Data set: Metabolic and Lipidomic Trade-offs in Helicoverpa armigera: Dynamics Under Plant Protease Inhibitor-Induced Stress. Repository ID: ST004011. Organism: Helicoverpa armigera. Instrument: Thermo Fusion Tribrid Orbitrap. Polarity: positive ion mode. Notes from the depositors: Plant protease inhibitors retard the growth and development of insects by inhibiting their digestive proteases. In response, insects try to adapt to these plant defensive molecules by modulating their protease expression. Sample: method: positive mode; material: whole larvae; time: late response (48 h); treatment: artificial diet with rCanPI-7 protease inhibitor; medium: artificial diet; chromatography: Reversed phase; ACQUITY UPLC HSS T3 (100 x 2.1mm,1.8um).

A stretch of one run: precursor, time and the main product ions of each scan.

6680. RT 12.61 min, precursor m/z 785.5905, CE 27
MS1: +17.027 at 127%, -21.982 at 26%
| MZ | Rel. Int. [%] |
| :--- | :--- |
| 86.0960 | 3 |
| 184.0720 | 100 |
| 185.0755 | 11 |

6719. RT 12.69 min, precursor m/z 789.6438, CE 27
| MZ | Rel. Int. [%] |
| :--- | :--- |
| 86.0960 | 3 |
| 184.0723 | 100 |
| 185.0753 | 12 |

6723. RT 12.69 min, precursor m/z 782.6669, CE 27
| MZ | Rel. Int. [%] |
| :--- | :--- |
| 86.0960 | 5 |
| 146.9808 | 7 |
| 184.0720 | 100 |
| 335.2556 | 4 |
| 577.5156 | 3 |
| 599.4969 | 8 |
| 599.5533 | 8 |
| 723.4866 | 3 |
| 723.5457 | 5 |

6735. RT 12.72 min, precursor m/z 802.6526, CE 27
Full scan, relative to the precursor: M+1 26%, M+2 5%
| MZ | Rel. Int. [%] |
| :--- | :--- |
| 86.0960 | 3 |
| 124.9990 | 2 |
| 184.0720 | 100 |
| 185.0754 | 14 |

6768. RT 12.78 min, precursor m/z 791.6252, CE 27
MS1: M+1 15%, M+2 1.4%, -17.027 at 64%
| MZ | Rel. Int. [%] |
| :--- | :--- |
| 86.0960 | 3 |
| 184.0721 | 100 |
| 185.0755 | 32 |
| 186.0763 | 22 |
| 187.0797 | 3 |
| 791.6208 | 3 |

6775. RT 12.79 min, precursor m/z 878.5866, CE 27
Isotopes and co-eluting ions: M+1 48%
| MZ | Rel. Int. [%] |
| :--- | :--- |
| 86.0959 | 15 |
| 90.0644 | 3 |
| 95.0847 | 3 |
| 146.9807 | 53 |
| 467.2509 | 3 |
| 549.4844 | 4 |
| 605.5457 | 28 |
| 627.5276 | 100 |
| 751.5190 | 75 |
| 810.5924 | 95 |

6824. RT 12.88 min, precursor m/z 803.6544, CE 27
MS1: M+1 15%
| MZ | Rel. Int. [%] |
| :--- | :--- |
| 86.0960 | 3 |
| 124.9990 | 2 |
| 184.0720 | 100 |
| 185.0755 | 17 |
| 186.0764 | 5 |

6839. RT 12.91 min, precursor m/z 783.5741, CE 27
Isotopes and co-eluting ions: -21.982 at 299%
| MZ | Rel. Int. [%] |
| :--- | :--- |
| 86.0959 | 6 |
| 124.9989 | 2 |
| 146.9807 | 4 |
| 184.0720 | 100 |
| 185.0755 | 11 |
| 599.5522 | 3 |
| 600.5005 | 3 |
| 600.5584 | 11 |
| 724.5505 | 10 |

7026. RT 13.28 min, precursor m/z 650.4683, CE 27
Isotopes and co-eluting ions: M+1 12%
| MZ | Rel. Int. [%] |
| :--- | :--- |
| 335.2560 | 1 |
| 338.3393 | 1 |
| 339.3230 | 1 |
| 348.1777 | 1 |
| 349.1805 | 1 |
| 442.2918 | 2 |
| 443.2951 | 5 |
| 444.2983 | 3 |
| 594.4020 | 2 |
| 650.4641 | 100 |

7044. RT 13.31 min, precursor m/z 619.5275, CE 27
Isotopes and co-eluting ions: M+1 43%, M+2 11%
| MZ | Rel. Int. [%] |
| :--- | :--- |
| 234.2197 | 2 |
| 235.2230 | 1 |
| 313.2707 | 1 |
| 335.2522 | 1 |
| 341.3023 | 1 |
| 601.5706 | 1 |
| 619.5225 | 100 |

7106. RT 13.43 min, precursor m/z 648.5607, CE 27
| MZ | Rel. Int. [%] |
| :--- | :--- |
| 147.1159 | 10 |
| 291.1122 | 10 |
| 347.1746 | 25 |
| 348.1780 | 25 |
| 385.2265 | 9 |
| 386.2299 | 13 |
| 441.2888 | 49 |
| 442.2921 | 100 |
| 592.3956 | 36 |

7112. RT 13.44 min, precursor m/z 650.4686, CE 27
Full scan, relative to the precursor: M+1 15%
| MZ | Rel. Int. [%] |
| :--- | :--- |
| 337.2713 | 3 |
| 338.3386 | 1 |
| 348.1772 | 2 |
| 349.1805 | 1 |
| 442.2926 | 2 |
| 443.2950 | 5 |
| 444.2982 | 3 |
| 594.4014 | 2 |
| 632.6293 | 1 |
| 650.4639 | 100 |

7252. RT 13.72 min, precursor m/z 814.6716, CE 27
| MZ | Rel. Int. [%] |
| :--- | :--- |
| 86.0959 | 3 |
| 95.0850 | 2 |
| 184.0720 | 100 |
| 197.0794 | 22 |
| 517.4213 | 3 |

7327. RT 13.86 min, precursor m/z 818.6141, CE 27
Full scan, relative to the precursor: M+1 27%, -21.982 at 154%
| MZ | Rel. Int. [%] |
| :--- | :--- |
| 86.0960 | 2 |
| 90.9551 | 4 |
| 90.9587 | 1 |
| 184.0720 | 63 |
| 185.0755 | 14 |
| 186.0762 | 5 |
| 818.6078 | 100 |

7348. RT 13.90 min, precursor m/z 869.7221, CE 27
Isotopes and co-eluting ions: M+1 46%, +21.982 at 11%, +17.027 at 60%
| MZ | Rel. Int. [%] |
| :--- | :--- |
| 184.0719 | 14 |
| 185.0756 | 1 |
| 293.2065 | 4 |
| 319.2220 | 6 |
| 321.2377 | 3 |
| 587.4601 | 3 |
| 613.4755 | 12 |
| 615.4926 | 1 |
| 641.5084 | 2 |
| 869.7133 | 100 |

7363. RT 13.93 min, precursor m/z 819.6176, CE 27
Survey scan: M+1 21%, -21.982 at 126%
| MZ | Rel. Int. [%] |
| :--- | :--- |
| 86.0959 | 1 |
| 91.0666 | 3 |
| 91.0701 | 1 |
| 184.0719 | 41 |
| 185.0754 | 11 |
| 186.0763 | 7 |
| 187.0798 | 1 |
| 520.4384 | 1 |
| 521.4439 | 2 |
| 819.6108 | 100 |

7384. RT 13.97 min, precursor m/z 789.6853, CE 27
| MZ | Rel. Int. [%] |
| :--- | :--- |
| 86.0959 | 3 |
| 184.0720 | 100 |
| 185.0755 | 7 |

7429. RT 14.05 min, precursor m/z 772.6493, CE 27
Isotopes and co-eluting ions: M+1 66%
| MZ | Rel. Int. [%] |
| :--- | :--- |
| 89.0050 | 9 |
| 115.0204 | 31 |
| 143.0151 | 100 |
| 161.0256 | 5 |
| 184.0719 | 33 |
| 413.3051 | 6 |

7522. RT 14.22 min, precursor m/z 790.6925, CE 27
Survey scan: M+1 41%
| MZ | Rel. Int. [%] |
| :--- | :--- |
| 95.0850 | 5 |
| 184.0721 | 100 |
| 185.0756 | 8 |
| 493.4217 | 15 |
| 517.4216 | 5 |
| 519.4372 | 9 |
| 545.4528 | 7 |
| 547.4685 | 12 |
| 575.4990 | 5 |
| 577.5153 | 9 |

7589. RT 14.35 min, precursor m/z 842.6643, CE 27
| MZ | Rel. Int. [%] |
| :--- | :--- |
| 81.0694 | 4 |
| 86.0960 | 3 |
| 95.0850 | 4 |
| 109.1006 | 3 |
| 184.0720 | 100 |
| 545.4526 | 30 |
| 547.4685 | 3 |
| 597.4844 | 3 |
| 599.4988 | 19 |
| 601.5137 | 3 |

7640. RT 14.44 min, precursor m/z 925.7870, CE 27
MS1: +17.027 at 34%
| MZ | Rel. Int. [%] |
| :--- | :--- |
| 83.0849 | 26 |
| 102.8622 | 34 |
| 189.1171 | 24 |
| 319.2206 | 38 |
| 321.2386 | 44 |
| 431.1190 | 23 |
| 640.4937 | 41 |
| 641.5012 | 100 |
| 642.5098 | 65 |
| 643.5203 | 75 |

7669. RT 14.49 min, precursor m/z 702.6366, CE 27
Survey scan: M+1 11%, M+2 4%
| MZ | Rel. Int. [%] |
| :--- | :--- |
| 89.0051 | 17 |
| 91.0009 | 8 |
| 115.0206 | 31 |
| 116.0239 | 8 |
| 117.0163 | 16 |
| 143.0154 | 100 |
| 144.0187 | 31 |
| 145.0110 | 54 |
| 161.0257 | 8 |
| 414.3089 | 5 |

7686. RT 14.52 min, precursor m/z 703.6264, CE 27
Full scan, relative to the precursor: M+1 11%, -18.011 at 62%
| MZ | Rel. Int. [%] |
| :--- | :--- |
| 89.0051 | 13 |
| 91.0008 | 17 |
| 115.0205 | 23 |
| 116.0238 | 8 |
| 117.0163 | 31 |
| 143.0152 | 65 |
| 144.0187 | 30 |
| 145.0110 | 100 |
| 146.0142 | 16 |
| 163.0215 | 8 |

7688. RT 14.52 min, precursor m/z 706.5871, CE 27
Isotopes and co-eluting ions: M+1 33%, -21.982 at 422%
| MZ | Rel. Int. [%] |
| :--- | :--- |
| 450.4637 | 1 |
| 478.4947 | 1 |
| 706.5807 | 100 |

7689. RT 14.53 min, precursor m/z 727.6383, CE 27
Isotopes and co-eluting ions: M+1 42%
| MZ | Rel. Int. [%] |
| :--- | :--- |
| 143.0148 | 51 |
| 148.8166 | 26 |
| 148.8379 | 56 |
| 148.8495 | 58 |
| 148.8605 | 49 |
| 244.9528 | 30 |
| 401.3010 | 30 |
| 590.3714 | 29 |
| 635.7523 | 33 |
| 692.6607 | 100 |

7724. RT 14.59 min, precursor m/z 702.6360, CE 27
| MZ | Rel. Int. [%] |
| :--- | :--- |
| 89.0051 | 17 |
| 91.0009 | 8 |
| 115.0205 | 33 |
| 116.0238 | 8 |
| 117.0163 | 15 |
| 143.0152 | 100 |
| 144.0187 | 30 |
| 145.0109 | 54 |
| 161.0255 | 8 |
| 414.3087 | 5 |

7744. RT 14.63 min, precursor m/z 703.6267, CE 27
| MZ | Rel. Int. [%] |
| :--- | :--- |
| 89.0051 | 16 |
| 91.0008 | 16 |
| 115.0205 | 23 |
| 116.0239 | 8 |
| 117.0163 | 29 |
| 143.0151 | 66 |
| 144.0187 | 28 |
| 145.0109 | 100 |
| 146.0142 | 17 |
| 163.0215 | 10 |

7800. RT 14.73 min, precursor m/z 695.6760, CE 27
| MZ | Rel. Int. [%] |
| :--- | :--- |
| 255.2299 | 22 |
| 256.2331 | 12 |
| 283.2616 | 9 |
| 284.2644 | 7 |
| 406.4334 | 2 |
| 438.4272 | 3 |
| 439.4300 | 5 |
| 466.4582 | 7 |
| 467.4621 | 17 |
| 695.6692 | 100 |

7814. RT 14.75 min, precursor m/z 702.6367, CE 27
| MZ | Rel. Int. [%] |
| :--- | :--- |
| 89.0051 | 17 |
| 91.0008 | 8 |
| 115.0205 | 33 |
| 116.0239 | 7 |
| 117.0163 | 15 |
| 143.0151 | 100 |
| 144.0187 | 29 |
| 145.0109 | 53 |
| 161.0256 | 8 |
| 414.3089 | 5 |

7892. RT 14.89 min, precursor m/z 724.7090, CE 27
| MZ | Rel. Int. [%] |
| :--- | :--- |
| 255.2300 | 11 |
| 256.2333 | 11 |
| 283.2608 | 9 |
| 284.2644 | 11 |
| 285.2667 | 4 |
| 467.4612 | 8 |
| 468.4639 | 6 |
| 495.4926 | 6 |
| 496.4960 | 8 |
| 724.7035 | 100 |

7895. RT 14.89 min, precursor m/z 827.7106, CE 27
| MZ | Rel. Int. [%] |
| :--- | :--- |
| 184.0718 | 10 |
| 322.9447 | 5 |
| 406.7862 | 6 |
| 545.4482 | 6 |
| 549.4829 | 6 |
| 552.4949 | 6 |
| 555.5079 | 5 |
| 571.4680 | 15 |
| 599.4971 | 9 |
| 827.7044 | 100 |

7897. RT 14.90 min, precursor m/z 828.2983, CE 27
| MZ | Rel. Int. [%] |
| :--- | :--- |
| 89.0592 | 64 |
| 133.0849 | 67 |
| 148.8273 | 63 |
| 148.8367 | 95 |
| 148.8477 | 100 |
| 287.7337 | 59 |
| 506.2356 | 54 |
| 571.4670 | 64 |
| 572.4650 | 60 |
| 794.3376 | 56 |

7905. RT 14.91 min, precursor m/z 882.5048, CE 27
| MZ | Rel. Int. [%] |
| :--- | :--- |
| 194.0460 | 53 |
| 403.1299 | 51 |
| 473.4296 | 61 |
| 599.4924 | 100 |
| 600.4940 | 71 |
| 601.5038 | 64 |
| 602.5124 | 59 |
| 679.9232 | 52 |
| 776.6161 | 55 |

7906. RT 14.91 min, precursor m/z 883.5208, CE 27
| MZ | Rel. Int. [%] |
| :--- | :--- |
| 94.0591 | 28 |
| 95.0850 | 26 |
| 96.0133 | 25 |
| 175.8482 | 25 |
| 519.1421 | 30 |
| 576.4263 | 31 |
| 599.4998 | 70 |
| 600.4977 | 29 |
| 601.5139 | 100 |
| 603.5322 | 27 |

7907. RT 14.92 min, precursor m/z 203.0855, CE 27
| MZ | Rel. Int. [%] |
| :--- | :--- |
| 107.0322 | 73 |
| 111.0441 | 78 |
| 118.9220 | 100 |
| 160.9723 | 87 |

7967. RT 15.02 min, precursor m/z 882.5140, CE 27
| MZ | Rel. Int. [%] |
| :--- | :--- |
| 98.0817 | 27 |
| 406.4752 | 23 |
| 578.5175 | 50 |
| 579.5234 | 24 |
| 599.4965 | 100 |
| 600.4980 | 71 |
| 603.5272 | 27 |
| 625.5083 | 48 |
| 626.5115 | 60 |
| 821.7060 | 22 |

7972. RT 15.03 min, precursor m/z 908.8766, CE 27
| MZ | Rel. Int. [%] |
| :--- | :--- |
| 100.9728 | 16 |
| 495.9375 | 11 |
| 599.4992 | 13 |
| 603.5316 | 33 |
| 604.5330 | 51 |
| 624.5025 | 19 |
| 625.5152 | 56 |
| 626.5154 | 100 |
| 627.5193 | 21 |
| 628.5146 | 13 |

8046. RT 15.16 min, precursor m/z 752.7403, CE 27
| MZ | Rel. Int. [%] |
| :--- | :--- |
| 255.2296 | 7 |
| 256.2334 | 7 |
| 283.2608 | 11 |
| 284.2643 | 12 |
| 312.2949 | 5 |
| 467.4610 | 4 |
| 495.4928 | 8 |
| 496.4962 | 7 |
| 524.5276 | 5 |
| 752.7346 | 100 |

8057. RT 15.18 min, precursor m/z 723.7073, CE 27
| MZ | Rel. Int. [%] |
| :--- | :--- |
| 148.8385 | 5 |
| 255.2298 | 15 |
| 256.2334 | 8 |
| 283.2611 | 16 |
| 284.2646 | 9 |
| 466.4582 | 7 |
| 467.4609 | 12 |
| 494.4899 | 7 |
| 495.4913 | 13 |
| 723.7004 | 100 |

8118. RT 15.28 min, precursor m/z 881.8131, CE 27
| MZ | Rel. Int. [%] |
| :--- | :--- |
| 97.9705 | 20 |
| 97.9746 | 10 |
| 265.2506 | 9 |
| 577.5149 | 58 |
| 579.5239 | 11 |
| 580.5250 | 13 |
| 581.5285 | 13 |
| 599.4967 | 100 |
| 603.5303 | 34 |
| 625.5120 | 67 |

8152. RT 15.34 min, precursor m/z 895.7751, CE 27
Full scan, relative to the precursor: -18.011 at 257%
| MZ | Rel. Int. [%] |
| :--- | :--- |
| 95.0847 | 3 |
| 406.6921 | 2 |
| 591.5312 | 5 |
| 599.4960 | 2 |
| 603.5297 | 2 |
| 613.5135 | 8 |
| 625.5095 | 8 |
| 639.5284 | 2 |
| 810.9543 | 2 |
| 895.7653 | 100 |

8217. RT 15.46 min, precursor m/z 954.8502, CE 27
| MZ | Rel. Int. [%] |
| :--- | :--- |
| 81.0692 | 12 |
| 94.0646 | 20 |
| 95.0848 | 15 |
| 122.0806 | 28 |
| 263.2352 | 10 |
| 597.4848 | 16 |
| 599.4986 | 45 |
| 657.5767 | 100 |
| 659.5942 | 17 |
| 886.7757 | 17 |

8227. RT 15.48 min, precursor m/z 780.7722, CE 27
| MZ | Rel. Int. [%] |
| :--- | :--- |
| 184.0719 | 6 |
| 283.2608 | 12 |
| 284.2643 | 13 |
| 311.2919 | 5 |
| 312.2952 | 8 |
| 495.4924 | 5 |
| 496.4970 | 5 |
| 523.5242 | 6 |
| 524.5270 | 9 |
| 780.7657 | 100 |

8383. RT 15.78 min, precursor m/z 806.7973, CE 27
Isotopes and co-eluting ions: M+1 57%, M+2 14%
| MZ | Rel. Int. [%] |
| :--- | :--- |
| 255.2300 | 3 |
| 283.2610 | 25 |
| 311.2921 | 18 |
| 522.5209 | 13 |
| 540.5316 | 1 |
| 550.5519 | 18 |
| 568.5624 | 1 |
| 578.5826 | 2 |
| 806.7904 | 100 |

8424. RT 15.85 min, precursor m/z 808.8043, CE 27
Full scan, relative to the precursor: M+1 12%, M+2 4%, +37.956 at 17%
| MZ | Rel. Int. [%] |
| :--- | :--- |
| 283.2610 | 10 |
| 284.2643 | 12 |
| 311.2921 | 9 |
| 312.2953 | 9 |
| 313.2983 | 4 |
| 523.5248 | 5 |
| 524.5286 | 5 |
| 551.5553 | 7 |
| 552.5578 | 9 |
| 808.7968 | 100 |

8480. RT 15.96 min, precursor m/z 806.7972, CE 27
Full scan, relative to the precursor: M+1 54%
| MZ | Rel. Int. [%] |
| :--- | :--- |
| 146.9806 | 1 |
| 255.2299 | 3 |
| 283.2609 | 25 |
| 311.2921 | 17 |
| 522.5207 | 14 |
| 550.5518 | 18 |
| 568.5635 | 1 |
| 578.5830 | 2 |
| 623.4951 | 1 |
| 806.7903 | 100 |

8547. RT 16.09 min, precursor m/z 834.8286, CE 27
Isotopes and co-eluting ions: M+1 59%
| MZ | Rel. Int. [%] |
| :--- | :--- |
| 255.2301 | 1 |
| 283.2611 | 21 |
| 311.2922 | 27 |
| 550.5522 | 18 |
| 568.5621 | 1 |
| 578.5832 | 15 |
| 596.5946 | 1 |
| 834.8218 | 100 |

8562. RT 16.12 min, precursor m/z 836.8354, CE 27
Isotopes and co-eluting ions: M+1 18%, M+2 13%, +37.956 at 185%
| MZ | Rel. Int. [%] |
| :--- | :--- |
| 283.2612 | 9 |
| 284.2643 | 9 |
| 311.2920 | 11 |
| 312.2953 | 12 |
| 313.2983 | 4 |
| 551.5546 | 8 |
| 552.5583 | 8 |
| 579.5865 | 6 |
| 580.5906 | 6 |
| 836.8281 | 100 |

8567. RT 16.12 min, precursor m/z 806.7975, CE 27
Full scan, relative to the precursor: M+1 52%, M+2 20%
| MZ | Rel. Int. [%] |
| :--- | :--- |
| 146.9808 | 2 |
| 184.0720 | 1 |
| 255.2295 | 3 |
| 283.2610 | 28 |
| 311.2918 | 18 |
| 522.5212 | 15 |
| 550.5523 | 19 |
| 568.5674 | 1 |
| 623.4959 | 3 |
| 806.7902 | 100 |

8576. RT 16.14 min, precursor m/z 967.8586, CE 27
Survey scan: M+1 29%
| MZ | Rel. Int. [%] |
| :--- | :--- |
| 184.0719 | 2 |
| 598.4849 | 3 |
| 599.4904 | 2 |
| 626.5129 | 2 |
| 627.5173 | 2 |
| 664.6248 | 2 |
| 684.5935 | 2 |
| 686.6090 | 2 |
| 711.6153 | 3 |
| 967.8505 | 100 |

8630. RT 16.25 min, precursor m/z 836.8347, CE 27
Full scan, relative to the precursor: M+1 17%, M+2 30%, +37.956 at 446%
| MZ | Rel. Int. [%] |
| :--- | :--- |
| 283.2607 | 9 |
| 284.2642 | 10 |
| 311.2920 | 9 |
| 312.2950 | 10 |
| 313.2984 | 4 |
| 551.5533 | 9 |
| 552.5575 | 9 |
| 579.5856 | 4 |
| 580.5905 | 7 |
| 836.8278 | 100 |

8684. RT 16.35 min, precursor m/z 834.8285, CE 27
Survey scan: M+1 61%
| MZ | Rel. Int. [%] |
| :--- | :--- |
| 102.0866 | 1 |
| 240.0023 | 1 |
| 255.2296 | 1 |
| 283.2610 | 20 |
| 311.2921 | 25 |
| 537.4834 | 1 |
| 550.5520 | 18 |
| 568.5615 | 2 |
| 578.5826 | 13 |
| 834.8215 | 100 |

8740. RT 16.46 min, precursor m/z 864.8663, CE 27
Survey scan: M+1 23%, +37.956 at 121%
| MZ | Rel. Int. [%] |
| :--- | :--- |
| 96.0939 | 3 |
| 283.2610 | 4 |
| 284.2643 | 3 |
| 311.2923 | 16 |
| 312.2954 | 16 |
| 313.2984 | 6 |
| 579.5862 | 11 |
| 580.5894 | 11 |
| 608.6212 | 3 |
| 864.8588 | 100 |

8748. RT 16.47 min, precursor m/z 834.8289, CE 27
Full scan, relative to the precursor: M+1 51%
| MZ | Rel. Int. [%] |
| :--- | :--- |
| 79.8895 | 1 |
| 283.2610 | 18 |
| 284.6954 | 1 |
| 311.2921 | 27 |
| 537.4858 | 1 |
| 550.5516 | 17 |
| 563.5020 | 1 |
| 577.5204 | 1 |
| 578.5825 | 13 |
| 834.8212 | 100 |

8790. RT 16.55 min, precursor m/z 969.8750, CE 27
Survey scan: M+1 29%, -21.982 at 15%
| MZ | Rel. Int. [%] |
| :--- | :--- |
| 92.9433 | 3 |
| 109.1000 | 3 |
| 184.0719 | 7 |
| 226.9491 | 3 |
| 300.3054 | 2 |
| 579.5189 | 3 |
| 600.4998 | 4 |
| 733.1398 | 2 |
| 790.9882 | 3 |
| 969.8668 | 100 |

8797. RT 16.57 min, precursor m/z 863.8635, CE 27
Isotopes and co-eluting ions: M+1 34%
| MZ | Rel. Int. [%] |
| :--- | :--- |
| 95.9824 | 3 |
| 283.2611 | 6 |
| 284.2654 | 3 |
| 311.2920 | 19 |
| 312.2953 | 11 |
| 578.5829 | 7 |
| 579.5865 | 17 |
| 606.6141 | 2 |
| 607.6173 | 5 |
| 863.8557 | 100 |

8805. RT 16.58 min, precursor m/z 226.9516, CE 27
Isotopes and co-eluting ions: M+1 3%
| MZ | Rel. Int. [%] |
| :--- | :--- |
| 90.9761 | 100 |
| 171.1115 | 3 |

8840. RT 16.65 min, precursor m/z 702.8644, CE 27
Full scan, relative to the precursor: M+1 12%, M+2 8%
| MZ | Rel. Int. [%] |
| :--- | :--- |
| 89.0590 | 5 |
| 90.9760 | 4 |
| 133.0846 | 6 |
| 143.0151 | 3 |
| 158.9628 | 13 |
| 184.0721 | 5 |
| 226.9497 | 100 |
| 294.9370 | 4 |
| 362.9238 | 9 |
| 406.2184 | 3 |

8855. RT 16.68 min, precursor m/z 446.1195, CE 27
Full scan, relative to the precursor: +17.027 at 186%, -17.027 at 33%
| MZ | Rel. Int. [%] |
| :--- | :--- |
| 91.0568 | 26 |
| 149.0439 | 15 |
| 150.0432 | 7 |
| 167.0545 | 17 |
| 225.0407 | 7 |
| 325.9848 | 9 |
| 342.0146 | 21 |
| 343.9937 | 7 |
| 359.0255 | 31 |
| 360.0259 | 100 |

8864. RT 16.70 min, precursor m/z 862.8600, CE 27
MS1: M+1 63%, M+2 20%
| MZ | Rel. Int. [%] |
| :--- | :--- |
| 95.8712 | 4 |
| 283.2607 | 9 |
| 311.2918 | 34 |
| 563.4995 | 3 |
| 565.5163 | 2 |
| 578.5825 | 24 |
| 589.5178 | 2 |
| 603.5284 | 2 |
| 606.6136 | 7 |
| 862.8523 | 100 |

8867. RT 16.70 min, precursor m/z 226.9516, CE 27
| MZ | Rel. Int. [%] |
| :--- | :--- |
| 90.9761 | 100 |
| 171.1115 | 2 |

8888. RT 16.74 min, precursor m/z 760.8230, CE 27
| MZ | Rel. Int. [%] |
| :--- | :--- |
| 86.0957 | 3 |
| 158.9631 | 3 |
| 184.0720 | 100 |
| 185.0756 | 3 |
| 216.9211 | 11 |
| 226.9499 | 15 |
| 352.8951 | 6 |
| 420.8824 | 2 |

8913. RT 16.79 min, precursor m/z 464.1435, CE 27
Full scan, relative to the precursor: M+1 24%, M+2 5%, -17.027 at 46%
| MZ | Rel. Int. [%] |
| :--- | :--- |
| 91.0568 | 14 |
| 149.0440 | 8 |
| 167.0542 | 10 |
| 341.0152 | 3 |
| 343.0123 | 15 |
| 344.9918 | 3 |
| 359.0253 | 20 |
| 360.0261 | 16 |
| 361.0229 | 100 |
| 431.0836 | 22 |

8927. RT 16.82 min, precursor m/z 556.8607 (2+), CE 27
| MZ | Rel. Int. [%] |
| :--- | :--- |
| 80.9472 | 4 |
| 89.0592 | 9 |
| 90.9760 | 5 |
| 133.0851 | 10 |
| 158.9630 | 15 |
| 173.4989 | 17 |
| 216.9211 | 80 |
| 226.9497 | 100 |
| 352.8951 | 10 |
| 371.2248 | 7 |

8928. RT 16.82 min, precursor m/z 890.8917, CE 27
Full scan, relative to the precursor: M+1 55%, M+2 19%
| MZ | Rel. Int. [%] |
| :--- | :--- |
| 98.9855 | 3 |
| 98.9893 | 2 |
| 226.9500 | 2 |
| 311.2919 | 38 |
| 577.5146 | 3 |
| 591.5295 | 4 |
| 603.5309 | 3 |
| 606.6134 | 30 |
| 624.6242 | 2 |
| 890.8829 | 100 |

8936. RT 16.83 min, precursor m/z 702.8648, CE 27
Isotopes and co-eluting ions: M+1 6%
| MZ | Rel. Int. [%] |
| :--- | :--- |
| 89.0591 | 4 |
| 90.9760 | 5 |
| 133.0848 | 4 |
| 143.0153 | 4 |
| 158.9629 | 12 |
| 184.0718 | 4 |
| 226.9498 | 100 |
| 298.9773 | 3 |
| 362.9239 | 10 |
| 430.9091 | 3 |

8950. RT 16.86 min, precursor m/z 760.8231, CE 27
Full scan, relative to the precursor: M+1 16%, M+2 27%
| MZ | Rel. Int. [%] |
| :--- | :--- |
| 158.9630 | 3 |
| 184.0719 | 100 |
| 185.0757 | 5 |
| 216.9211 | 10 |
| 226.9497 | 20 |
| 352.8940 | 7 |

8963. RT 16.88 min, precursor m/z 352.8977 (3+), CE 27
| MZ | Rel. Int. [%] |
| :--- | :--- |
| 80.9474 | 97 |
| 90.9761 | 96 |
| 158.9629 | 82 |
| 173.4956 | 22 |
| 173.5051 | 23 |
| 209.1157 | 29 |
| 216.9209 | 37 |
| 226.9498 | 16 |
| 237.1101 | 100 |
| 293.1725 | 14 |

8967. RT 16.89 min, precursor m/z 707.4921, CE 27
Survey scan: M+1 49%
| MZ | Rel. Int. [%] |
| :--- | :--- |
| 168.9022 | 81 |
| 193.1197 | 72 |
| 202.8787 | 74 |
| 350.7762 | 73 |
| 371.0332 | 74 |
| 391.6987 | 74 |
| 406.3543 | 75 |
| 406.4523 | 91 |
| 406.4797 | 100 |
| 607.3885 | 98 |

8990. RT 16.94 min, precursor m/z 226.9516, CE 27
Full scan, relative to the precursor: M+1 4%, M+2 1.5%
| MZ | Rel. Int. [%] |
| :--- | :--- |
| 90.9761 | 100 |

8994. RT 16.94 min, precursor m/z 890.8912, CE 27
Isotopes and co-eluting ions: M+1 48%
| MZ | Rel. Int. [%] |
| :--- | :--- |
| 98.9856 | 4 |
| 98.9891 | 4 |
| 226.9500 | 4 |
| 311.2920 | 37 |
| 577.5153 | 7 |
| 591.5338 | 10 |
| 603.5311 | 6 |
| 606.6141 | 28 |
| 617.5054 | 4 |
| 890.8830 | 100 |

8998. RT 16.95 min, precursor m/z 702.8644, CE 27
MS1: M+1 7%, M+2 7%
| MZ | Rel. Int. [%] |
| :--- | :--- |
| 89.0589 | 5 |
| 90.9760 | 5 |
| 115.0203 | 2 |
| 133.0849 | 5 |
| 158.9630 | 14 |
| 226.9497 | 100 |
| 294.9371 | 2 |
| 362.9235 | 14 |
| 406.4360 | 2 |

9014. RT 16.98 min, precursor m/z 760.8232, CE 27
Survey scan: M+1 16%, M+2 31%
| MZ | Rel. Int. [%] |
| :--- | :--- |
| 158.9628 | 3 |
| 184.0720 | 100 |
| 185.0759 | 4 |
| 216.9211 | 12 |
| 226.9498 | 20 |
| 352.8938 | 6 |
| 362.9241 | 2 |

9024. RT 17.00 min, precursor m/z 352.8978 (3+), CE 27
| MZ | Rel. Int. [%] |
| :--- | :--- |
| 80.9474 | 95 |
| 90.9761 | 99 |
| 158.9630 | 80 |
| 173.4961 | 23 |
| 173.5057 | 15 |
| 209.1157 | 28 |
| 216.9210 | 42 |
| 226.9491 | 16 |
| 237.1103 | 100 |
| 293.1726 | 15 |

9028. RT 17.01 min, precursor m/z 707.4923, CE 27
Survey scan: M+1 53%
| MZ | Rel. Int. [%] |
| :--- | :--- |
| 113.0258 | 77 |
| 183.0948 | 75 |
| 209.8087 | 81 |
| 409.3903 | 100 |
| 421.8995 | 76 |
| 591.5612 | 94 |
| 683.9852 | 82 |

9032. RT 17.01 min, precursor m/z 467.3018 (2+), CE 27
| MZ | Rel. Int. [%] |
| :--- | :--- |
| 80.0538 | 16 |
| 89.0592 | 100 |
| 102.0669 | 21 |
| 124.0797 | 18 |
| 133.0851 | 88 |
| 173.4966 | 20 |
| 173.5056 | 12 |
| 177.1107 | 39 |
| 199.1236 | 18 |
| 221.1363 | 15 |

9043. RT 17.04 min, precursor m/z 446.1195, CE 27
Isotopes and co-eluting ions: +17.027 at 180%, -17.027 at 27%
| MZ | Rel. Int. [%] |
| :--- | :--- |
| 91.0568 | 28 |
| 149.0438 | 20 |
| 150.0433 | 6 |
| 167.0543 | 20 |
| 168.0535 | 6 |
| 225.0413 | 6 |
| 325.9843 | 7 |
| 342.0167 | 16 |
| 359.0257 | 31 |
| 360.0260 | 100 |

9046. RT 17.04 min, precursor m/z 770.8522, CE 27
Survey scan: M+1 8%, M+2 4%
| MZ | Rel. Int. [%] |
| :--- | :--- |
| 90.9760 | 6 |
| 158.9627 | 14 |
| 184.0719 | 12 |
| 226.9497 | 100 |
| 233.8356 | 4 |
| 294.9370 | 5 |
| 362.9233 | 23 |
| 406.6930 | 3 |
| 430.9093 | 5 |
| 698.2580 | 4 |

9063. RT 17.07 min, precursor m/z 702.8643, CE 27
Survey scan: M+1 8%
| MZ | Rel. Int. [%] |
| :--- | :--- |
| 89.0591 | 3 |
| 90.9760 | 6 |
| 133.0849 | 5 |
| 145.0108 | 3 |
| 158.9630 | 15 |
| 184.0716 | 2 |
| 226.9498 | 100 |
| 294.9377 | 5 |
| 362.9234 | 11 |
| 408.1227 | 3 |

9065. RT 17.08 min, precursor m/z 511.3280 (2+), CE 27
| MZ | Rel. Int. [%] |
| :--- | :--- |
| 87.0433 | 21 |
| 89.0592 | 100 |
| 102.0666 | 17 |
| 133.0850 | 99 |
| 155.0977 | 21 |
| 173.4966 | 22 |
| 177.1109 | 55 |
| 199.1237 | 22 |
| 221.1368 | 25 |
| 425.2651 | 15 |

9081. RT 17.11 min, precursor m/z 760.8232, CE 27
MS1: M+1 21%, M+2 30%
| MZ | Rel. Int. [%] |
| :--- | :--- |
| 86.0957 | 3 |
| 148.8434 | 2 |
| 158.9628 | 3 |
| 184.0719 | 100 |
| 185.0751 | 3 |
| 216.9210 | 15 |
| 226.9497 | 22 |
| 352.8944 | 8 |
| 420.8820 | 3 |

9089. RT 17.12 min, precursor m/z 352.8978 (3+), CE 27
| MZ | Rel. Int. [%] |
| :--- | :--- |
| 80.9474 | 85 |
| 90.9761 | 86 |
| 158.9630 | 72 |
| 173.4991 | 36 |
| 209.1159 | 31 |
| 216.9211 | 37 |
| 226.9498 | 18 |
| 237.1104 | 100 |
| 255.1208 | 13 |
| 293.1731 | 21 |

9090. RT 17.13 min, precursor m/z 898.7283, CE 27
| MZ | Rel. Int. [%] |
| :--- | :--- |
| 81.0695 | 4 |
| 95.0850 | 8 |
| 121.1004 | 4 |
| 184.0720 | 100 |
| 226.9500 | 6 |
| 263.2350 | 6 |
| 337.2710 | 4 |
| 599.4987 | 35 |
| 600.5048 | 3 |
| 601.5145 | 79 |

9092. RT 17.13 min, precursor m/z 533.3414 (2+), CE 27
| MZ | Rel. Int. [%] |
| :--- | :--- |
| 80.0540 | 14 |
| 87.0437 | 10 |
| 89.0592 | 90 |
| 102.0670 | 17 |
| 131.0695 | 8 |
| 133.0850 | 100 |
| 155.0982 | 12 |
| 173.5000 | 27 |
| 177.1112 | 32 |
| 221.1371 | 10 |

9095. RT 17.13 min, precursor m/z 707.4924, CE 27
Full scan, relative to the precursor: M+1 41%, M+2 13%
| MZ | Rel. Int. [%] |
| :--- | :--- |
| 119.1403 | 76 |
| 162.0584 | 64 |
| 162.1629 | 72 |
| 247.8069 | 69 |
| 248.2595 | 69 |
| 387.6575 | 72 |
| 406.3815 | 76 |
| 472.4619 | 81 |
| 551.3237 | 100 |
| 607.3871 | 84 |

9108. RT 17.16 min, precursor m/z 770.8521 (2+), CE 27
| MZ | Rel. Int. [%] |
| :--- | :--- |
| 158.9628 | 12 |
| 173.4942 | 6 |
| 173.5024 | 12 |
| 184.0719 | 12 |
| 226.9497 | 100 |
| 294.9372 | 8 |
| 362.9239 | 43 |
| 408.8140 | 5 |
| 408.8453 | 6 |
| 430.9106 | 32 |

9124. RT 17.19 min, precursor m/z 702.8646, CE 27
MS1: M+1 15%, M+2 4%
| MZ | Rel. Int. [%] |
| :--- | :--- |
| 89.0590 | 5 |
| 90.9760 | 6 |
| 133.0849 | 5 |
| 143.0150 | 2 |
| 158.9631 | 13 |
| 184.0717 | 3 |
| 226.9498 | 100 |
| 294.9380 | 5 |
| 362.9230 | 13 |
| 430.9084 | 2 |

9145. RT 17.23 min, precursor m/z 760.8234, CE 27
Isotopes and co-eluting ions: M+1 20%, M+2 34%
| MZ | Rel. Int. [%] |
| :--- | :--- |
| 86.0958 | 4 |
| 148.8411 | 3 |
| 158.9629 | 3 |
| 184.0719 | 100 |
| 185.0754 | 3 |
| 216.9210 | 13 |
| 226.9497 | 25 |
| 352.8951 | 9 |
| 420.8835 | 3 |

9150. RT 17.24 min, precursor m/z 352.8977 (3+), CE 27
| MZ | Rel. Int. [%] |
| :--- | :--- |
| 80.9474 | 89 |
| 90.9762 | 96 |
| 158.9629 | 85 |
| 173.4953 | 13 |
| 173.5049 | 14 |
| 209.1157 | 27 |
| 216.9212 | 35 |
| 226.9507 | 18 |
| 237.1104 | 100 |
| 293.1719 | 14 |

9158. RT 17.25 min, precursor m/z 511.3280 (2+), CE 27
| MZ | Rel. Int. [%] |
| :--- | :--- |
| 80.0538 | 11 |
| 89.0592 | 82 |
| 102.0666 | 16 |
| 133.0851 | 100 |
| 155.0978 | 16 |
| 173.4987 | 54 |
| 177.1109 | 42 |
| 199.1241 | 19 |
| 221.1367 | 16 |
| 455.3118 | 12 |

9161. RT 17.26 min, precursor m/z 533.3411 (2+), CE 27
| MZ | Rel. Int. [%] |
| :--- | :--- |
| 87.0437 | 16 |
| 89.0592 | 93 |
| 102.0670 | 21 |
| 133.0850 | 100 |
| 148.8339 | 16 |
| 148.8441 | 24 |
| 155.0983 | 21 |
| 173.4996 | 27 |
| 177.1107 | 58 |
| 221.1376 | 24 |

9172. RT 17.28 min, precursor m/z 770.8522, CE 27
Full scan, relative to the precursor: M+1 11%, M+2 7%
| MZ | Rel. Int. [%] |
| :--- | :--- |
| 90.9760 | 5 |
| 158.9629 | 11 |
| 184.0718 | 9 |
| 226.9498 | 100 |
| 294.9375 | 5 |
| 362.9235 | 19 |
| 386.6768 | 3 |
| 408.3876 | 3 |
| 430.9113 | 3 |
| 624.0559 | 3 |

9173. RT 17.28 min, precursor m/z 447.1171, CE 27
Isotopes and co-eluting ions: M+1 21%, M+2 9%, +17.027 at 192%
| MZ | Rel. Int. [%] |
| :--- | :--- |
| 91.0569 | 29 |
| 149.0223 | 48 |
| 149.0440 | 17 |
| 167.0538 | 17 |
| 225.0415 | 8 |
| 343.0123 | 20 |
| 344.9921 | 9 |
| 359.0256 | 17 |
| 360.0257 | 17 |
| 361.0233 | 100 |

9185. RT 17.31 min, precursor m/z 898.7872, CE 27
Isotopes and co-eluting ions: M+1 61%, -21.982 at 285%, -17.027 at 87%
| MZ | Rel. Int. [%] |
| :--- | :--- |
| 81.0693 | 6 |
| 86.0959 | 4 |
| 95.0850 | 4 |
| 121.1004 | 3 |
| 184.0719 | 100 |
| 226.9497 | 6 |
| 263.2350 | 6 |
| 599.4993 | 27 |
| 600.4999 | 3 |
| 601.5141 | 63 |

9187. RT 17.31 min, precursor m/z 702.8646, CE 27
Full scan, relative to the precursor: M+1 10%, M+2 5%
| MZ | Rel. Int. [%] |
| :--- | :--- |
| 89.0592 | 4 |
| 90.9762 | 6 |
| 133.0850 | 4 |
| 158.9630 | 14 |
| 184.0719 | 3 |
| 226.9498 | 100 |
| 294.9365 | 4 |
| 304.9736 | 2 |
| 362.9232 | 14 |
| 430.9104 | 3 |

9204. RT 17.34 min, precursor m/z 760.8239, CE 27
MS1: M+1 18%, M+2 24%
| MZ | Rel. Int. [%] |
| :--- | :--- |
| 86.0958 | 3 |
| 90.9760 | 2 |
| 158.9632 | 5 |
| 184.0720 | 100 |
| 185.0755 | 4 |
| 186.0765 | 2 |
| 216.9211 | 14 |
| 226.9498 | 21 |
| 352.8949 | 9 |
| 420.8814 | 2 |

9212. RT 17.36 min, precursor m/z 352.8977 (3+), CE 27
| MZ | Rel. Int. [%] |
| :--- | :--- |
| 80.9473 | 100 |
| 90.9761 | 95 |
| 158.9629 | 91 |
| 173.5011 | 14 |
| 209.1155 | 26 |
| 216.9213 | 41 |
| 226.9493 | 21 |
| 237.1103 | 89 |
| 255.1207 | 13 |
| 293.1729 | 19 |

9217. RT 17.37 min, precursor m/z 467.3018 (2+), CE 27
| MZ | Rel. Int. [%] |
| :--- | :--- |
| 80.0538 | 10 |
| 87.0434 | 11 |
| 89.0592 | 90 |
| 102.0667 | 23 |
| 124.0795 | 13 |
| 133.0850 | 100 |
| 155.0977 | 15 |
| 173.4984 | 61 |
| 177.1109 | 42 |
| 221.1365 | 17 |

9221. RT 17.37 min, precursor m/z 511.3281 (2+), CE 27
| MZ | Rel. Int. [%] |
| :--- | :--- |
| 80.0540 | 14 |
| 87.0436 | 13 |
| 89.0592 | 93 |
| 102.0670 | 14 |
| 133.0850 | 100 |
| 155.0982 | 16 |
| 173.4992 | 68 |
| 177.1105 | 45 |
| 199.1244 | 17 |
| 221.1374 | 16 |

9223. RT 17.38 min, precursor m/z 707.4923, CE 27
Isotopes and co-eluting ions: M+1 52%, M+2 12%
| MZ | Rel. Int. [%] |
| :--- | :--- |
| 87.1237 | 82 |
| 88.9449 | 79 |
| 226.9501 | 100 |
| 294.0354 | 75 |
| 298.7458 | 95 |
| 373.8960 | 81 |
| 406.3420 | 85 |
| 506.7994 | 75 |
| 551.3261 | 99 |
| 699.4301 | 95 |

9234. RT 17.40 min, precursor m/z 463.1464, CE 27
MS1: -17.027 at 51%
| MZ | Rel. Int. [%] |
| :--- | :--- |
| 91.0568 | 13 |
| 149.0437 | 11 |
| 167.0542 | 11 |
| 226.0413 | 3 |
| 341.0151 | 6 |
| 342.0154 | 19 |
| 343.9955 | 4 |
| 359.0256 | 38 |
| 360.0259 | 100 |
| 430.0860 | 23 |

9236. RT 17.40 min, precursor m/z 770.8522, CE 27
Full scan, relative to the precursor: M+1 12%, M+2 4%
| MZ | Rel. Int. [%] |
| :--- | :--- |
| 90.9761 | 5 |
| 158.9629 | 15 |
| 184.0719 | 8 |
| 226.9497 | 100 |
| 294.9370 | 4 |
| 313.9363 | 2 |
| 362.9233 | 15 |
| 394.2852 | 2 |
| 430.9103 | 8 |
| 452.6866 | 3 |

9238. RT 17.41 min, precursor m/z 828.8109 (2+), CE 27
| MZ | Rel. Int. [%] |
| :--- | :--- |
| 133.0849 | 19 |
| 158.9627 | 18 |
| 173.4996 | 36 |
| 184.0718 | 63 |
| 216.9213 | 49 |
| 226.9497 | 100 |
| 352.8946 | 73 |
| 362.9234 | 44 |
| 420.8813 | 100 |
| 430.9110 | 24 |

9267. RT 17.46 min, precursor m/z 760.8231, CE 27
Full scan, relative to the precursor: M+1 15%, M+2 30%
| MZ | Rel. Int. [%] |
| :--- | :--- |
| 86.0957 | 3 |
| 90.9760 | 2 |
| 158.9628 | 3 |
| 184.0719 | 100 |
| 185.0755 | 4 |
| 216.9209 | 16 |
| 226.9498 | 27 |
| 352.8947 | 11 |
| 362.9240 | 4 |
| 420.8824 | 4 |

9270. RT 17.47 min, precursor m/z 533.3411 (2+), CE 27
| MZ | Rel. Int. [%] |
| :--- | :--- |
| 87.0434 | 10 |
| 89.0592 | 83 |
| 102.0667 | 22 |
| 133.0850 | 100 |
| 155.0977 | 19 |
| 173.4957 | 23 |
| 173.5053 | 17 |
| 177.1107 | 50 |
| 199.1237 | 24 |
| 221.1365 | 24 |

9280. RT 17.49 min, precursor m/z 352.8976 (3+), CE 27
| MZ | Rel. Int. [%] |
| :--- | :--- |
| 80.9474 | 98 |
| 90.9761 | 93 |
| 158.9630 | 82 |
| 173.4938 | 7 |
| 173.5029 | 27 |
| 209.1155 | 30 |
| 216.9208 | 41 |
| 226.9498 | 18 |
| 237.1103 | 100 |
| 293.1733 | 14 |

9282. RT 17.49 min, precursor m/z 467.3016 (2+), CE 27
| MZ | Rel. Int. [%] |
| :--- | :--- |
| 80.0539 | 16 |
| 87.0436 | 11 |
| 89.0592 | 87 |
| 102.0667 | 21 |
| 133.0850 | 100 |
| 155.0979 | 16 |
| 173.4987 | 50 |
| 177.1110 | 42 |
| 221.1364 | 13 |
| 434.0813 | 14 |

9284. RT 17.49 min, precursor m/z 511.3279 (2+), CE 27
| MZ | Rel. Int. [%] |
| :--- | :--- |
| 80.0541 | 12 |
| 87.0436 | 11 |
| 89.0592 | 88 |
| 102.0670 | 12 |
| 124.0801 | 12 |
| 133.0850 | 100 |
| 173.5031 | 35 |
| 177.1111 | 46 |
| 199.1244 | 19 |
| 221.1368 | 27 |

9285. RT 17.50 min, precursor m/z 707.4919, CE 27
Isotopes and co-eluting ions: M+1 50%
| MZ | Rel. Int. [%] |
| :--- | :--- |
| 110.0885 | 77 |
| 119.9891 | 66 |
| 135.9622 | 62 |
| 314.7024 | 66 |
| 405.9681 | 73 |
| 406.0034 | 83 |
| 466.8392 | 80 |
| 607.3851 | 100 |

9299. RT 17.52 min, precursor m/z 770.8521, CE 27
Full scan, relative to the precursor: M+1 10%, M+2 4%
| MZ | Rel. Int. [%] |
| :--- | :--- |
| 90.9761 | 6 |
| 158.9630 | 12 |
| 184.0717 | 6 |
| 226.9498 | 100 |
| 294.9370 | 5 |
| 336.7318 | 2 |
| 362.9236 | 18 |
| 430.9104 | 7 |

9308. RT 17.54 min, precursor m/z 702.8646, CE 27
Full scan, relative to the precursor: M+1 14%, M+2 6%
| MZ | Rel. Int. [%] |
| :--- | :--- |
| 90.9761 | 5 |
| 133.0847 | 3 |
| 158.9629 | 16 |
| 184.0718 | 2 |
| 226.9498 | 100 |
| 294.9369 | 3 |
| 362.9240 | 12 |

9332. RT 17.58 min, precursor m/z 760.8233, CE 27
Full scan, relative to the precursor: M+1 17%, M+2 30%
| MZ | Rel. Int. [%] |
| :--- | :--- |
| 86.0958 | 3 |
| 90.9763 | 3 |
| 158.9630 | 4 |
| 184.0719 | 100 |
| 185.0752 | 4 |
| 216.9209 | 17 |
| 226.9497 | 32 |
| 352.8944 | 9 |
| 362.9231 | 2 |
| 420.8825 | 4 |

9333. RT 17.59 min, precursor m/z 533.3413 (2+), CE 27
| MZ | Rel. Int. [%] |
| :--- | :--- |
| 87.0436 | 13 |
| 89.0592 | 99 |
| 102.0670 | 15 |
| 124.0799 | 14 |
| 133.0850 | 100 |
| 155.0983 | 20 |
| 173.5014 | 56 |
| 177.1108 | 54 |
| 199.1241 | 11 |
| 221.1373 | 22 |

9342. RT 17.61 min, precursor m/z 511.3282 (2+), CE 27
| MZ | Rel. Int. [%] |
| :--- | :--- |
| 80.0538 | 11 |
| 87.0436 | 20 |
| 89.0592 | 76 |
| 102.0669 | 21 |
| 124.0796 | 13 |
| 133.0851 | 100 |
| 173.5000 | 41 |
| 177.1109 | 49 |
| 199.1239 | 16 |
| 221.1368 | 14 |

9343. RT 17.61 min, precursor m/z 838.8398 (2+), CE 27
| MZ | Rel. Int. [%] |
| :--- | :--- |
| 90.9761 | 5 |
| 158.9627 | 8 |
| 173.4963 | 7 |
| 173.5049 | 5 |
| 226.9498 | 100 |
| 294.9366 | 15 |
| 362.9236 | 76 |
| 430.9104 | 76 |
| 498.8993 | 7 |
| 1522.2422 | 4 |

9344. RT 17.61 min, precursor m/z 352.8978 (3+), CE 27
| MZ | Rel. Int. [%] |
| :--- | :--- |
| 80.9474 | 100 |
| 90.9762 | 97 |
| 158.9630 | 79 |
| 173.4971 | 9 |
| 209.1155 | 22 |
| 216.9212 | 39 |
| 226.9498 | 17 |
| 237.1104 | 81 |
| 255.1207 | 7 |
| 293.1724 | 9 |

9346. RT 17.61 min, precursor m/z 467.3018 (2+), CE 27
| MZ | Rel. Int. [%] |
| :--- | :--- |
| 80.0540 | 11 |
| 87.0434 | 9 |
| 89.0592 | 86 |
| 102.0668 | 15 |
| 124.0798 | 11 |
| 133.0851 | 100 |
| 173.4982 | 20 |
| 177.1110 | 34 |
| 199.1240 | 15 |
| 221.1369 | 11 |

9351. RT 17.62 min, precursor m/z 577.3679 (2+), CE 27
| MZ | Rel. Int. [%] |
| :--- | :--- |
| 80.0538 | 11 |
| 87.0435 | 14 |
| 89.0592 | 89 |
| 133.0850 | 100 |
| 155.0980 | 14 |
| 173.4949 | 22 |
| 173.5045 | 26 |
| 177.1108 | 60 |
| 199.1238 | 11 |
| 221.1368 | 23 |
